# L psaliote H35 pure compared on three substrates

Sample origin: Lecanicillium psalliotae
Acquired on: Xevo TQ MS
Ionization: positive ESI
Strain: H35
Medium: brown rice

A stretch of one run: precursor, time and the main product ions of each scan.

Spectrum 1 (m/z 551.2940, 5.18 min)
mz,intensity
154.086,12
180.065,13
201.054,25
242.025,5
253.121,6
271.128,20
271.141,17
278.149,5
297.110,5
332.148,5
356.221,5
370.196,6
392.183,5
400.215,6
435.138,5
447.165,6
450.188,42
451.196,10
467.117,5
482.232,7
487.114,12
522.179,4
533.264,100
534.231,5
534.269,30
535.260,7
535.282,16
536.297,5

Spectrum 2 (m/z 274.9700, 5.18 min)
mz,intensity
201.047,10
229.011,7
246.110,3
257.008,100
258.012,16

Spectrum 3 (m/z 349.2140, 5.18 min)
mz,intensity
166.084,17
188.071,18
205.158,17
220.171,31
221.176,20
222.181,19
233.148,34
246.149,58
248.165,100
249.162,28
260.055,21
264.162,30
265.166,18
267.093,25
288.050,19
306.278,20
317.105,18
320.082,21
321.077,19
333.106,21
334.270,21
349.214,31

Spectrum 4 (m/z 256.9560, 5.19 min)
mz,intensity
130.069,48
155.090,50
187.074,55
201.053,67
215.073,86
216.098,62
229.049,65
229.085,72
229.096,46
230.117,99
232.064,50
239.073,100
240.030,46
240.073,69
241.047,49
241.115,55
243.072,56
243.107,45

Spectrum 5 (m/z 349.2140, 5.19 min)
mz,intensity
149.096,29
205.160,65
220.167,43
222.146,34
228.093,27
233.153,100
246.145,31
248.163,49
265.089,32
267.063,28
303.079,29
332.250,28
335.083,27
349.216,72

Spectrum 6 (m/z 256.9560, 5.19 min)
mz,intensity
133.111,46
175.077,50
181.071,48
198.102,46
199.118,49
200.104,47
201.055,52
203.064,54
204.104,60
211.048,63
211.071,56
216.104,56
223.100,47
229.096,68
230.072,55
231.065,100
239.068,84
239.102,54
240.067,58
241.048,95
242.044,87
244.067,51
246.138,51

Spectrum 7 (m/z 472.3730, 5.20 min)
mz,intensity
156.101,1
326.102,1
330.133,15
331.139,1
332.154,1
342.267,1
358.140,2
372.155,2
373.125,2
382.325,1
410.327,1
419.188,1
426.322,2
428.254,1
428.340,8
429.346,2
435.107,2
444.334,2
454.287,1
455.279,1
455.324,2
456.202,1
456.310,1
457.141,1
472.378,100

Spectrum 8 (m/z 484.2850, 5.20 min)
mz,intensity
276.236,6
282.276,11
300.290,8
313.103,6
318.246,4
324.122,5
336.252,15
337.267,8
354.172,6
364.242,4
373.127,11
378.262,21
379.274,4
382.263,9
396.275,4
401.194,7
410.161,7
424.269,19
425.191,12
425.272,5
427.161,8
442.281,43
443.205,15
443.282,8
466.298,8
466.336,8
469.186,11
484.290,100

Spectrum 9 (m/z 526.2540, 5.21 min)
mz,intensity
314.136,32
324.054,12
325.071,35
326.071,17
379.116,10
381.130,11
395.122,11
409.126,100
410.128,27
411.138,12
425.123,11
426.156,12
429.273,15
440.172,17
441.176,52
442.182,14
465.276,10
467.183,12
469.140,10
469.182,11
497.221,16
497.246,12
498.237,30
498.258,23
499.206,16
500.230,11
510.253,29
511.245,14

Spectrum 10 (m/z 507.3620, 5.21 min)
mz,intensity
154.123,2
216.104,1
250.105,1
296.091,3
337.192,2
338.072,1
355.204,5
356.206,2
367.201,1
380.263,1
381.223,3
382.221,1
397.140,1
409.347,1
431.219,1
436.176,1
446.288,1
446.311,1
451.104,1
469.109,1
488.293,1
489.259,2
492.205,1
507.359,100

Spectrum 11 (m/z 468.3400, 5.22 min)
mz,intensity
205.013,2
229.087,1
287.159,1
296.091,2
313.106,2
315.120,3
325.104,1
325.140,2
352.127,1
354.134,2
355.108,1
367.167,1
368.147,1
373.114,1
381.305,1
442.179,1
450.221,1
451.110,1
451.187,4
451.230,1
452.176,2
452.206,1
452.348,3
468.346,100

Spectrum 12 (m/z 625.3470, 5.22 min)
mz,intensity
283.206,65
306.068,70
311.085,38
324.117,76
325.129,92
325.159,50
338.104,43
417.168,46
441.115,45
458.664,49
480.151,43
482.284,55
491.234,47
494.181,54
508.191,69
509.184,47
550.111,52
550.143,38
592.387,43
593.284,47
594.173,39
594.281,43
595.201,45
596.373,100
607.494,41
608.281,59
608.365,79
609.329,48

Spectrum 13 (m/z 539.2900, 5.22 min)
mz,intensity
324.050,50
325.065,14
325.100,13
338.062,67
338.080,18
339.082,18
366.059,76
379.116,14
380.078,100
380.114,25
381.084,22
381.256,17
405.172,16
409.123,25
422.133,26
425.196,14
435.149,15
479.132,13
494.204,16
512.232,24
513.174,14
521.296,18
521.340,17
522.288,22
522.342,16
523.277,19
524.279,14

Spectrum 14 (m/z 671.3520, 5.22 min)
mz,intensity
302.298,5
306.057,6
314.273,4
338.057,4
363.237,5
376.264,7
428.143,6
449.104,5
464.169,12
488.173,17
511.179,5
512.158,6
514.150,100
515.157,28
516.161,7
529.263,5
556.226,4
628.228,4
635.197,28
636.202,11
653.204,15
653.242,5
653.331,5
653.408,4
654.221,5
654.332,4
669.293,10
671.356,5

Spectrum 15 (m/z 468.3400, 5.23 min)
mz,intensity
149.023,3
215.179,2
228.162,2
231.102,2
301.100,2
326.142,2
326.221,3
333.217,2
341.110,2
350.137,3
354.120,5
355.124,2
367.149,2
368.140,2
412.172,2
422.194,5
423.216,2
440.184,2
450.325,2
451.192,2
451.296,2
452.372,2
453.181,2
453.209,3
468.346,100

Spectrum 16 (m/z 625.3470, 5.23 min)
mz,intensity
180.069,66
229.078,61
284.132,62
297.081,90
321.193,84
325.116,86
329.158,58
345.243,80
359.164,69
467.306,76
469.237,88
478.156,63
482.193,72
482.261,61
488.247,100
490.184,72
509.189,53
515.184,62
538.275,56
563.342,59
591.365,83
593.277,96
593.388,60
594.240,59
595.278,61
606.325,78
608.319,93
611.297,55

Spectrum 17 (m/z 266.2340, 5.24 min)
mz,intensity
83.083,31
95.085,38
128.107,63
248.089,59
250.181,100
252.069,30

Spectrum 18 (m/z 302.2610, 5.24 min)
mz,intensity
202.087,4
212.237,10
219.102,4
220.091,10
220.104,5
245.042,3
246.109,3
254.287,12
255.104,4
255.284,4
266.287,5
284.295,100
285.298,17

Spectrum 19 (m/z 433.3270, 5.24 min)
mz,intensity
233.084,16
246.152,14
251.177,20
274.143,100
275.149,26
287.134,18
309.078,12
318.174,17
319.203,14
320.151,49
320.188,14
346.137,13
351.084,12
374.173,14
386.156,13
390.133,12
394.209,17
401.317,17
404.149,18
416.206,15
418.181,14
418.257,17
419.253,15

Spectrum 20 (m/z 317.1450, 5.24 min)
mz,intensity
205.088,12
205.124,16
216.098,13
224.128,22
231.112,14
234.148,27
246.101,55
247.098,15
261.126,14
273.076,13
275.056,13
275.127,14
275.198,53
276.203,13
287.059,26
288.164,23
289.181,19
289.195,20
290.197,16
299.093,20
299.181,17
300.065,16
302.176,100
303.177,14

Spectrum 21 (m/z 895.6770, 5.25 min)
mz,intensity
95.079,5
221.114,7
262.107,5
274.117,6
284.295,36
285.299,11
288.091,4
291.115,11
302.305,100
303.308,20
318.301,8
405.110,5
423.108,5
423.191,5
499.148,6
501.175,5
512.189,6
517.186,5
531.149,5
537.174,7
553.219,5
555.705,6
596.188,6
620.163,7
763.198,5
845.246,5
862.337,7
878.610,8

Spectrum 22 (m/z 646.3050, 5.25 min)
mz,intensity
143.109,5
180.927,6
414.186,5
454.184,6
486.210,5
515.360,7
517.371,5
530.220,5
533.196,5
540.240,4
554.219,22
555.223,7
556.256,5
561.268,5
568.230,6
570.239,9
572.226,9
585.315,5
586.244,33
587.249,13
614.237,100
615.241,41
616.259,8
627.333,7
628.256,6
628.296,5
628.333,10
629.246,7

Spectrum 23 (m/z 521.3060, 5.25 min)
mz,intensity
184.072,22
325.069,25
346.311,7
379.127,8
381.136,8
396.144,12
407.231,22
408.228,15
409.344,24
415.178,8
425.244,51
426.246,12
440.170,60
441.167,9
460.356,100
461.359,31
464.163,12
464.263,9
464.316,9
493.293,17
496.234,38
503.289,22
504.280,10
504.340,12
505.253,9
506.135,7
506.227,7
506.354,13

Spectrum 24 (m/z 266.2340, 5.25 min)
mz,intensity
83.086,36
150.088,51
168.100,99
184.089,52
185.095,42
186.063,62
192.066,46
210.093,43
213.123,38
223.148,54
225.061,52
236.089,45
238.078,34
238.151,47
239.068,37
239.090,44
239.149,34
248.093,100
249.128,45
250.165,44
250.181,88
252.073,61

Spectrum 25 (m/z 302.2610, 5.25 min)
mz,intensity
91.056,14
161.100,12
202.090,13
203.069,12
204.098,18
212.237,24
220.094,65
245.083,17
246.108,25
247.118,12
254.286,12
255.099,12
256.102,13
275.092,18
284.294,100
285.079,16
285.175,11
285.299,30
286.132,18
286.154,11
287.106,29

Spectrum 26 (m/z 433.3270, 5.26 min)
mz,intensity
121.063,32
250.106,75
264.271,78
274.145,99
301.157,29
315.235,32
321.146,29
324.143,100
332.146,34
353.101,30
363.177,32
363.197,65
364.074,32
396.194,38
398.312,30
405.165,32
415.156,33
415.203,32
415.273,40
416.247,29
416.309,39
418.219,53

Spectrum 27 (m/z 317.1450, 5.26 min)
mz,intensity
152.118,14
191.107,13
205.123,20
218.156,16
227.075,14
235.022,29
274.217,12
275.201,100
276.199,13
282.031,22
289.107,15
298.107,29
299.089,12
299.168,13
300.048,33
300.123,14
301.207,12
302.134,18
302.165,38
302.181,14

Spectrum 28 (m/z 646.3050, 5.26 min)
mz,intensity
135.062,19
175.043,22
251.113,19
423.170,28
425.196,21
432.169,19
447.246,19
456.194,23
468.207,28
486.210,48
487.217,30
488.223,26
514.252,19
558.151,19
567.301,26
585.313,100
586.245,25
586.323,33
614.225,54
614.249,31
614.337,23
615.245,29
616.270,38
627.323,93
628.323,36
629.326,36
630.412,33

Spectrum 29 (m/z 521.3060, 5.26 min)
mz,intensity
180.104,6
184.074,8
192.100,12
321.090,5
323.053,12
325.069,30
340.083,13
342.208,5
396.141,7
407.233,27
408.236,10
424.140,9
425.148,5
425.243,64
426.246,20
440.170,57
441.178,7
460.358,19
464.265,7
464.314,9
493.309,5
496.215,14
496.235,37
497.240,6
503.292,18
504.298,7
506.224,5
521.301,100

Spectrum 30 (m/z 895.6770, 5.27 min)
mz,intensity
135.043,53
154.079,64
259.102,46
283.071,60
284.292,100
288.124,74
302.307,49
341.141,61
358.071,47
427.128,41
434.461,41
436.125,46
444.256,50
459.224,53
520.152,43
544.190,43
703.191,71
721.199,41
737.224,45
763.028,54
763.223,82
764.220,43
769.167,48
780.215,52
780.584,44
863.318,49
876.296,54
879.439,48

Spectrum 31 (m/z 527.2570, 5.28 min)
mz,intensity
325.062,8
325.078,10
326.077,6
336.171,5
365.152,6
383.186,11
391.116,5
396.125,6
409.127,23
410.121,6
410.142,6
411.141,39
411.188,7
412.149,14
413.113,9
426.160,6
442.181,7
443.190,5
469.170,14
470.182,7
484.354,10
489.127,5
498.250,15
499.243,6
510.257,8
511.264,11
512.229,6
527.249,100

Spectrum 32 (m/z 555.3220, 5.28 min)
mz,intensity
86.097,3
166.085,6
251.175,5
320.147,4
325.075,9
395.111,3
399.151,4
403.187,6
409.125,7
441.221,6
441.246,9
442.178,4
442.243,6
454.070,4
459.247,100
460.250,33
461.257,5
515.225,4
521.281,4
536.231,4
537.300,3
538.210,4
539.270,3
541.291,6

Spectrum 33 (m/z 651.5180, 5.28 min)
mz,intensity
152.149,46
203.069,36
221.115,74
346.217,42
350.100,45
434.158,50
448.137,41
467.217,62
468.151,42
473.159,37
484.123,87
484.416,36
494.294,38
516.177,36
519.194,47
523.120,42
524.398,100
525.400,39
536.155,35
548.172,38
549.159,39
591.178,65
594.192,40
619.219,56
621.337,50
633.338,50
634.341,35
637.242,48

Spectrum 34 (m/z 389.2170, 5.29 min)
mz,intensity
189.089,70
264.138,31
292.116,47
293.116,34
315.206,87
328.158,32
331.240,43
347.093,35
347.221,100
357.224,42
357.293,46
372.225,40
373.171,55
374.227,48
375.195,35

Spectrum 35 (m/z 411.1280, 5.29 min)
mz,intensity
192.064,54
202.105,48
269.116,55
296.103,46
312.123,45
325.107,43
327.076,45
340.320,54
342.103,100
343.092,53
346.231,37
347.126,96
353.086,41
353.103,40
353.143,53
354.099,51
356.104,40
381.098,71
382.098,38
383.149,79
384.154,38
393.126,55
394.170,40
395.155,40

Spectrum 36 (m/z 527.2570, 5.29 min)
mz,intensity
195.111,13
325.071,12
347.127,8
372.104,8
383.152,12
383.185,11
409.127,19
410.135,17
411.143,83
412.148,12
413.117,14
416.203,9
463.191,10
470.183,8
483.174,27
484.186,14
484.371,7
489.133,9
494.141,9
498.254,8
499.144,9
508.227,10
510.247,32
510.303,8
512.265,7
512.296,9
512.350,13
527.253,100

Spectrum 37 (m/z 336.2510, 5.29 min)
mz,intensity
253.058,12
276.269,43
277.263,13
277.278,13
294.078,19
304.088,17
305.187,11
308.055,12
311.089,11
318.241,17
320.259,20
321.111,16
322.074,33
322.239,16
336.253,100

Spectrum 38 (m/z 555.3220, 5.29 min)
mz,intensity
168.102,10
304.115,10
340.089,10
396.148,9
398.197,9
409.128,10
416.097,16
417.196,8
438.199,10
438.232,12
441.235,23
442.195,10
442.237,12
451.121,12
454.079,14
454.217,9
459.248,100
460.251,37
472.216,13
498.268,9
500.225,13
537.222,9
537.279,14
538.287,8

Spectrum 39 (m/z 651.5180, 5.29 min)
mz,intensity
192.103,23
221.119,37
310.160,23
350.100,40
354.100,28
376.149,34
434.166,31
462.147,100
467.212,41
520.167,34
524.405,35
557.191,28
618.329,28
619.232,83
619.270,23
620.233,35
621.258,32
632.339,22
633.225,23
633.254,22
633.352,25
634.315,28
634.366,50
635.265,27
635.311,40
636.250,27

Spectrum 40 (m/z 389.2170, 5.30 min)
mz,intensity
145.065,100
250.180,53
258.078,46
273.147,51
278.172,95
290.144,46
292.119,44
315.210,62
343.074,46
345.147,49
347.219,76
351.161,45
357.180,52
371.234,63
372.129,48
373.251,48
375.189,63

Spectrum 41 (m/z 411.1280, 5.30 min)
mz,intensity
192.062,19
213.089,27
223.080,15
247.126,14
257.118,17
269.116,50
271.099,52
312.756,14
325.075,14
325.113,14
327.090,15
342.098,37
343.105,17
349.067,14
353.101,60
355.105,16
356.107,36
371.077,42
381.095,100
382.096,22
383.148,30
393.138,18
394.240,14

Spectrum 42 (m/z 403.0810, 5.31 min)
mz,intensity
83.012,9
203.070,7
231.065,8
241.047,10
259.059,17
269.043,32
269.083,8
270.048,7
273.037,7
287.053,55
287.094,10
288.058,10
297.040,22
297.075,22
301.038,13
315.048,7
315.086,14
319.080,11
325.071,41
329.030,16
343.082,76
344.085,12
353.064,22
354.072,8
360.086,9
371.076,100
372.080,21
388.079,8

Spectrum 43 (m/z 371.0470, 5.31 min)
mz,intensity
203.068,13
241.050,11
241.085,8
244.134,31
259.059,28
260.065,10
269.045,37
269.083,13
270.052,9
272.126,19
273.039,9
287.056,100
288.058,19
297.038,27
297.078,28
301.035,13
315.056,54
315.088,11
316.042,8
318.061,13
325.070,47
326.073,14
327.121,11
343.082,30
344.086,9
346.130,9
353.066,39
354.069,14

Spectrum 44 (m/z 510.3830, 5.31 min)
mz,intensity
248.090,75
263.166,90
298.110,46
352.098,43
362.229,46
383.184,45
397.130,56
427.156,52
452.125,54
480.145,66
480.165,52
491.363,83
492.162,63
492.239,69
492.358,52
493.227,44
494.220,89
494.264,89
494.356,83
495.314,46
496.228,98
496.276,100
496.338,52

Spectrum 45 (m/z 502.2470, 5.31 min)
mz,intensity
120.081,10
296.128,16
303.088,11
310.142,51
358.129,12
358.259,11
360.141,11
367.200,12
371.154,13
385.137,12
388.172,33
390.171,25
398.325,12
399.143,31
410.197,14
418.161,20
426.322,16
430.128,21
435.189,14
436.175,15
440.336,11
444.336,42
445.341,11
458.343,23
484.233,100
485.237,43
486.214,13
486.339,24

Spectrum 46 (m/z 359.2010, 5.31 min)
mz,intensity
234.150,49
244.193,27
245.204,29
278.249,30
283.263,31
296.258,56
299.210,57
302.195,46
313.237,27
314.265,37
318.057,100
326.097,65
332.114,31
340.121,33
340.318,69
341.326,24
342.092,38
342.263,31
343.129,24
344.224,28

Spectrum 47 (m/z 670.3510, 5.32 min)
mz,intensity
418.312,7
446.307,11
448.320,17
449.325,6
492.311,100
493.315,30
494.315,5
520.340,11
606.343,4
638.363,10
639.370,4
652.385,6
653.417,4

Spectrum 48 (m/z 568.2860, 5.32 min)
mz,intensity
70.066,13
154.085,8
250.108,9
257.186,15
279.169,11
284.093,30
312.087,10
323.091,15
340.113,17
347.165,15
381.145,72
382.147,15
391.156,14
408.184,11
409.143,13
419.148,22
421.172,10
422.193,8
426.192,16
436.178,15
454.189,32
457.230,23
468.192,9
494.229,42
495.231,22
551.317,9
553.288,100
554.290,13

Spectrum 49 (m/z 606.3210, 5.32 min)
mz,intensity
135.049,11
191.078,11
231.100,12
278.250,15
301.193,11
315.125,100
316.127,16
334.153,22
334.168,59
342.266,22
353.138,16
399.140,26
400.145,13
431.172,13
454.193,12
475.239,18
476.203,15
491.213,17
495.085,11
511.291,11
547.281,12
575.276,20
576.269,16
577.223,11
588.403,64
589.286,15
589.320,24
589.412,25

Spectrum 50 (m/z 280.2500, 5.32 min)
mz,intensity
95.087,24
164.108,60
180.102,51
181.102,22
201.042,73
201.052,100
239.068,23
239.085,35
252.102,39
252.271,31
253.082,25
255.065,21
263.133,22
264.267,49

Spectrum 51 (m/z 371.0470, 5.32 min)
mz,intensity
227.069,19
269.048,17
271.130,27
287.056,38
297.074,15
302.031,29
303.034,18
315.052,15
318.059,20
325.069,27
327.124,100
328.049,22
330.093,23
343.077,17
346.132,14
353.066,20
353.087,14
353.138,17
354.212,14
